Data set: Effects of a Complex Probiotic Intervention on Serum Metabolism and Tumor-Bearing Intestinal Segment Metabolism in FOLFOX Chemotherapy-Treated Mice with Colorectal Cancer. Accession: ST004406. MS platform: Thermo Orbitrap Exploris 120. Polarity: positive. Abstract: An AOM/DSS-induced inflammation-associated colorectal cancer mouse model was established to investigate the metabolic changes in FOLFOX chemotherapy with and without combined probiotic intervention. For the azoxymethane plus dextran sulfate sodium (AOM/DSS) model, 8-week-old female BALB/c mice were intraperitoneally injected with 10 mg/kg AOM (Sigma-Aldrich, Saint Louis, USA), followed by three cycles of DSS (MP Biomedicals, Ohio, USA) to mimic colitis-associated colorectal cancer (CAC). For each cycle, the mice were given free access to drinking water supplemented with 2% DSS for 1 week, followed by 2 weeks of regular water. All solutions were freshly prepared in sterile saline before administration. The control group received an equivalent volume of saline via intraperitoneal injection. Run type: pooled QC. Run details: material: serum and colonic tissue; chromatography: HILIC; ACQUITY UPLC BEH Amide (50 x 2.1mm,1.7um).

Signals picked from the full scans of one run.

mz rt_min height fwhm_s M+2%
276.976 2.36 1.3e5 4 -
250.038 2.36 1.1e5 4 -
119.064 2.36 8.8e4 11 -
164.082 2.36 8.7e4 30 -
88.087 2.36 8.2e4 4 -
359.150 2.36 8.0e4 5 -
258.170 2.37 4.2e5 7 -
316.212 2.37 3.2e5 7 -
402.286 2.37 3.2e5 5 -
87.055 2.37 2.5e5 33 -
176.082 2.37 1.6e5 7 -
817.644 2.37 1.2e5 3 -
139.098 2.37 9.6e4 5 -
130.098 2.38 1.5e6 3 -
260.053 2.38 4.8e5 8 -
448.210 2.38 3.6e5 3 -
112.087 2.38 3.0e5 13 -
153.063 2.38 2.6e5 28 -
263.139 2.38 2.0e5 3 -
174.112 2.38 6.8e4 4 -
376.143 2.38 6.3e4 3 -
244.079 2.39 7.6e5 8 -
248.103 2.39 1.8e5 8 -
664.347 2.39 1.2e5 2 -
644.378 2.39 7.4e4 5 -
270.113 2.39 6.6e4 3 -
332.244 2.41 2.3e5 3 -
204.087 2.41 2.2e5 8 -
366.228 2.41 1.8e5 2 -
290.178 2.41 1.0e5 3 -
115.087 2.41 8.4e4 31 -
172.063 2.42 1.4e6 4 -
155.061 2.42 3.2e5 5 -
176.147 2.42 1.9e5 3 -
158.154 2.42 1.5e5 24 -
156.068 2.42 1.3e5 4 -
789.614 2.42 1.2e5 3 -
188.092 2.42 1.2e5 4 -
104.992 2.42 1.1e5 19 -
640.347 2.42 1.1e5 4 -
154.061 2.42 1.1e5 3 -
210.073 2.42 1.0e5 4 -
245.099 2.42 9.9e4 3 -
268.152 2.42 8.9e4 3 -
222.098 2.42 7.8e4 8 -
187.097 2.42 7.8e4 7 -
171.055 2.42 7.7e4 7 -
175.087 2.43 2.4e6 6 -
192.113 2.43 2.2e6 5 1
191.095 2.43 4.4e5 4 -
345.135 2.43 3.1e5 4 -
326.146 2.43 3.0e5 3 -
388.216 2.43 2.8e5 3 -
174.068 2.43 2.0e5 4 -
330.228 2.43 1.9e5 4 -
146.060 2.43 1.4e5 7 -
224.113 2.43 1.2e5 4 -
126.055 2.43 1.2e5 32 -
179.118 2.43 1.1e5 32 -
495.297 2.43 9.8e4 4 -
85.029 2.43 8.7e4 4 -
111.050 2.43 6.6e4 21 -
374.254 2.44 1.4e6 3 -
83.060 2.44 9.0e5 34 -
110.071 2.44 5.6e5 31 -
146.118 2.44 5.3e5 4 -
184.073 2.44 3.5e5 11 -
364.854 2.44 2.3e5 2 -
238.094 2.44 2.2e5 4 -
259.069 2.44 1.8e5 11 -
144.113 2.44 1.8e5 15 -
263.176 2.44 1.8e5 10 -
100.112 2.44 1.5e5 31 -
262.069 2.44 8.8e4 4 -
347.151 2.46 1.8e6 4 -
319.166 2.46 1.1e6 3 -
263.103 2.46 2.8e5 3 -
151.087 2.46 2.0e5 15 -
288.254 2.46 1.8e5 4 -
160.097 2.46 1.1e5 3 -
185.092 2.46 1.0e5 4 -
276.050 2.46 9.4e4 3 -
260.076 2.46 8.6e4 4 -
362.162 2.46 8.4e4 8 -
94.065 2.46 7.7e4 5 -
603.294 2.47 2.0e6 3 -
638.331 2.47 1.6e6 3 -
643.287 2.47 9.5e5 3 -
266.139 2.47 5.4e5 3 -
659.260 2.47 5.1e5 3 -
386.200 2.47 3.3e5 4 -
166.086 2.47 2.6e5 4 -
118.123 2.47 1.2e5 4 -
477.276 2.47 1.0e5 3 -
71.069 2.47 9.9e4 23 -
125.107 2.47 8.4e4 30 -
162.055 2.47 7.0e4 11 -
351.085 2.47 6.3e4 7 -
304.212 2.48 2.7e6 3 -
90.091 2.48 4.5e5 11 -
204.123 2.48 3.7e5 4 -
372.238 2.48 3.2e5 4 -
144.102 2.48 1.7e5 7 -
170.129 2.48 1.4e5 7 -
363.291 2.48 1.2e5 3 -
412.210 2.48 9.6e4 4 -
82.053 2.48 9.3e4 28 -
184.108 2.48 8.7e4 28 -
326.218 2.48 8.3e4 4 -
378.103 2.48 6.2e4 7 -
152.079 2.49 2.4e5 11 -
144.982 2.49 2.3e5 16 -
187.048 2.49 1.7e5 19 -
146.980 2.49 9.9e4 22 -
120.102 2.49 8.9e4 7 -
337.274 2.51 1.0e6 3 -
597.305 2.51 6.0e5 3 -
493.282 2.51 6.5e4 4 -
132.102 2.52 3.1e6 4 -
300.181 2.52 3.6e5 4 -
570.283 2.52 7.5e4 8 -
227.086 2.53 1.8e6 4 -
243.060 2.53 1.4e6 4 -
89.071 2.53 3.2e5 12 -
546.283 2.53 1.5e5 4 -
386.239 2.53 1.4e5 3 -
282.191 2.53 1.3e5 5 -
155.129 2.53 1.1e5 29 -
280.163 2.53 9.2e4 12 -
344.140 2.53 8.6e4 5 -
148.039 2.53 7.8e4 28 -
111.051 2.53 6.9e4 12 -
643.286 2.54 3.5e6 3 -
302.196 2.54 2.7e6 3 -
659.259 2.54 2.2e6 3 -
361.274 2.54 2.0e6 3 -
70.065 2.54 1.6e6 33 -
563.337 2.54 1.6e6 3 -
220.108 2.54 1.3e6 5 -
113.071 2.54 8.8e5 24 -
244.154 2.54 8.5e5 4 -
645.302 2.54 5.0e5 3 -
665.268 2.54 4.8e5 2 -
129.066 2.54 4.6e5 33 -
122.081 2.54 4.5e5 10 -
203.082 2.54 3.9e5 6 -
165.066 2.54 3.7e5 24 -
237.098 2.54 3.2e5 4 -
104.071 2.54 3.0e5 34 -
118.086 2.54 3.0e5 33 -
98.071 2.54 3.0e5 12 -
72.081 2.54 2.8e5 34 -
163.050 2.54 2.7e5 32 -
136.062 2.54 2.1e5 32 -
335.074 2.54 1.9e5 2 -
84.081 2.54 1.9e5 20 -
193.097 2.54 1.7e5 7 -
142.086 2.54 1.6e5 8 -
166.098 2.54 1.4e5 12 -
130.050 2.54 1.4e5 5 -
216.123 2.54 1.3e5 4 -
139.062 2.54 1.2e5 24 -
127.050 2.54 1.2e5 4 -
229.155 2.54 9.5e4 5 -
337.142 2.54 9.4e4 4 -
315.109 2.54 9.2e4 3 -
141.102 2.54 8.4e4 16 -
203.093 2.54 8.4e4 16 -
268.129 2.54 7.9e4 4 -
206.093 2.54 7.2e4 34 -
207.077 2.54 7.1e4 4 -
141.077 2.54 6.7e4 10 -
234.087 2.54 6.6e4 12 -
169.097 2.54 6.4e4 26 -
580.357 2.54 6.3e4 5 -
583.325 2.55 3.0e6 3 -
601.335 2.55 1.9e6 3 -
140.002 2.55 1.7e6 17 -
74.071 2.55 1.3e6 3 -
127.098 2.55 8.1e5 15 30
89.035 2.55 8.0e5 7 -
238.165 2.55 5.9e5 3 -
360.184 2.55 4.8e5 3 -
256.097 2.55 3.8e5 4 -
102.091 2.55 2.3e5 33 -
166.107 2.55 2.1e5 4 -
246.134 2.55 1.9e5 11 -
314.181 2.55 1.5e5 3 -
282.145 2.55 1.3e5 3 -
171.113 2.55 1.3e5 14 -
205.061 2.55 1.2e5 9 -
105.066 2.55 1.0e5 21 -
106.086 2.55 9.9e4 10 -
103.087 2.55 9.1e4 13 -
141.139 2.55 8.9e4 28 -
198.124 2.55 8.8e4 28 -
216.134 2.55 8.0e4 10 -
200.128 2.55 7.4e4 5 -
182.081 2.55 7.0e4 3 -
211.108 2.55 6.4e4 4 -
192.102 2.57 1.1e6 3 -
581.309 2.57 1.1e6 2 -
217.097 2.57 6.0e5 4 -
599.318 2.57 5.5e5 3 -
112.062 2.57 1.5e5 5 -
231.091 2.57 1.3e5 3 -
144.138 2.57 1.0e5 31 -
225.207 2.57 7.8e4 29 -
158.118 2.58 2.8e6 3 -
597.304 2.58 2.4e6 2 -
191.081 2.58 1.2e6 3 -
619.286 2.58 8.8e5 3 -
175.119 2.58 8.6e5 4 -
194.139 2.58 6.0e5 3 -
277.089 2.58 5.3e5 2 -
614.330 2.58 5.0e5 2 -
322.055 2.58 3.2e5 3 -
260.053 2.58 3.0e5 3 -
375.099 2.58 2.7e5 4 -
359.125 2.58 2.6e5 4 -
176.071 2.58 2.0e5 7 -
302.064 2.58 1.4e5 3 -
402.098 2.58 1.1e5 4 -
290.160 2.58 1.0e5 5 -
306.081 2.58 1.0e5 3 -
229.038 2.58 9.9e4 3 -
156.077 2.58 8.6e4 9 -
386.124 2.58 7.5e4 3 -
288.087 2.58 7.3e4 4 -
430.162 2.58 6.9e4 3 -
304.061 2.58 6.7e4 3 -
345.087 2.59 1.2e6 3 -
369.112 2.59 5.4e5 3 -
103.054 2.59 4.9e5 3 -
282.027 2.59 4.7e5 4 -
264.054 2.59 3.8e5 3 -
210.050 2.59 3.4e5 3 -
149.060 2.59 2.8e5 3 -
248.077 2.59 2.8e5 3 -
131.049 2.59 2.7e5 3 -
245.060 2.59 2.5e5 3 -
518.213 2.59 2.4e5 3 -
284.022 2.59 2.0e5 3 -
387.085 2.59 1.8e5 3 -
286.036 2.59 1.5e5 3 -
233.063 2.59 1.2e5 3 -
226.024 2.59 1.1e5 2 -
413.156 2.59 1.0e5 3 -
213.064 2.59 9.6e4 3 -
307.044 2.59 8.4e4 3 -
147.117 2.59 7.8e4 10 -
113.163 2.59 7.8e4 7 -
190.087 2.59 7.4e4 4 -
203.052 2.59 6.9e4 3 -
256.118 2.59 6.8e4 3 -
261.217 2.60 8.6e5 3 -
148.114 2.60 2.7e5 10 -
402.233 2.60 2.0e5 2 -
270.202 2.61 2.1e6 3 -
484.227 2.61 9.6e4 5 -
105.104 2.62 9.5e5 6 -
207.207 2.62 5.0e5 3 -
146.060 2.62 4.7e5 3 -
170.060 2.62 4.3e5 3 -
335.128 2.62 3.9e5 3 -
374.138 2.62 2.1e5 3 -
249.061 2.62 1.7e5 3 -
100.076 2.62 1.2e5 4 -
148.133 2.62 1.2e5 5 -
358.036 2.62 1.2e5 3 -
353.100 2.62 1.1e5 3 -
408.123 2.62 1.1e5 3 -
229.086 2.62 7.1e4 8 -
615.487 2.62 6.9e4 10 -
226.091 2.62 6.5e4 5 -
104.103 2.63 1.4e6 6 -
198.974 2.63 5.0e5 3 -
235.201 2.63 4.5e5 3 -
104.098 2.63 3.9e5 3 -
104.117 2.63 3.9e5 5 -
104.114 2.63 3.8e5 4 -
104.134 2.63 3.4e5 4 -
342.170 2.63 2.7e5 3 -
250.038 2.63 2.3e5 4 -
345.188 2.63 2.1e5 3 -
232.103 2.63 1.4e5 4 -
214.948 2.63 1.3e5 3 -
251.061 2.63 1.3e5 5 -
319.116 2.63 1.2e5 3 -
612.183 2.63 8.2e4 12 -
322.135 2.63 7.5e4 3 -
303.065 2.63 7.1e4 12 -
287.088 2.63 6.7e4 3 -
585.476 2.63 6.1e4 7 -
144.102 2.65 1.5e6 2 -
155.010 2.65 4.2e5 3 -
167.048 2.65 3.0e5 10 -
458.347 2.65 1.4e5 3 -
169.170 2.65 7.1e4 41 -
483.250 2.65 7.0e4 6 -
258.074 2.65 6.8e4 3 -
220.118 2.66 2.8e6 3 -
247.201 2.66 2.1e6 3 -
230.242 2.66 1.6e6 3 -
118.082 2.66 1.1e6 3 -
104.101 2.66 7.8e5 7 -
118.079 2.66 6.3e5 3 -
222.183 2.66 4.0e5 4 -
242.100 2.66 3.4e5 4 -
202.107 2.66 2.6e5 3 -
352.244 2.66 2.6e5 4 -
184.097 2.66 1.4e5 3 -
192.065 2.66 1.2e5 5 -
476.277 2.66 1.0e5 10 -
1056.298 2.66 7.2e4 3 -
174.160 2.66 6.2e4 6 -
118.091 2.67 1.4e6 3 -
244.221 2.67 1.3e6 3 -
261.181 2.67 1.3e6 3 -
266.203 2.67 1.1e6 4 -
118.081 2.67 1.1e6 3 -
118.092 2.67 1.1e6 4 -
216.054 2.67 7.9e5 3 -
120.090 2.67 7.3e5 4 -
118.093 2.67 6.0e5 4 -
209.092 2.67 4.2e5 6 -
200.077 2.67 3.2e5 3 -
118.077 2.67 3.1e5 3 -
234.027 2.67 2.5e5 3 -
282.178 2.67 2.4e5 3 -
118.095 2.67 2.3e5 3 -
459.251 2.67 2.1e5 10 -
149.125 2.67 1.8e5 3 -
118.103 2.67 1.8e5 3 -
236.162 2.67 1.6e5 3 -
165.098 2.67 1.4e5 3 -
182.058 2.67 1.2e5 4 -
299.137 2.67 1.1e5 3 -
233.088 2.67 8.6e4 7 -
319.197 2.67 7.1e4 3 -
236.022 2.67 7.0e4 3 -
283.163 2.68 6.3e5 3 -
338.150 2.68 3.7e5 3 -
619.288 2.68 2.9e5 2 -
118.097 2.68 2.2e5 3 -
202.155 2.68 2.0e5 4 -
104.135 2.68 1.7e5 7 -
234.127 2.68 1.3e5 3 -
307.122 2.68 1.2e5 3 -
104.126 2.68 1.2e5 7 -
191.150 2.68 8.7e4 3 -
441.240 2.68 7.4e4 5 -
331.203 2.68 7.3e4 3 -
457.233 2.68 6.9e4 7 -
247.176 2.69 4.4e5 4 -
292.198 2.69 2.6e5 3 -
417.240 2.69 2.4e5 8 -
452.277 2.69 1.4e5 8 -
337.187 2.69 9.0e4 4 -
248.076 2.69 8.3e4 3 -
104.992 2.69 7.0e4 7 -
176.139 2.70 6.2e5 8 -
118.082 2.70 4.4e5 2 -
244.177 2.70 2.7e5 4 -
194.139 2.70 1.9e5 3 -
435.251 2.70 1.7e5 9 -
206.150 2.70 1.1e5 7 -
139.988 2.70 1.1e5 20 -
273.135 2.70 9.1e4 3 -
393.240 2.70 9.0e4 7 -
202.118 2.71 1.1e6 7 -
183.062 2.71 3.1e5 5 -
213.063 2.71 1.9e5 6 -
175.985 2.71 1.8e5 21 -
221.018 2.71 1.5e5 3 -
229.037 2.71 1.4e5 3 -
180.978 2.71 1.4e5 8 -
146.980 2.71 7.4e4 3 -
178.086 2.73 1.4e6 3 -
230.070 2.73 4.9e5 4 -
214.092 2.73 3.4e5 5 -
342.170 2.73 3.4e5 3 -
132.107 2.73 3.3e5 5 -
132.112 2.73 2.2e5 2 -
301.143 2.73 1.9e5 3 -
199.101 2.73 1.6e5 7 -
116.107 2.73 1.6e5 4 -
288.181 2.73 1.5e5 3 -
166.051 2.73 1.5e5 22 -
252.102 2.73 1.4e5 3 -
236.074 2.73 1.4e5 5 -
176.066 2.73 1.3e5 6 -
271.096 2.73 1.2e5 6 -
252.052 2.73 1.1e5 5 -
116.986 2.73 1.0e5 13 -
279.134 2.73 9.5e4 3 -
232.118 2.73 9.4e4 10 -
566.345 2.73 9.3e4 4 -
228.196 2.73 9.1e4 7 -
159.113 2.73 7.1e4 10 -
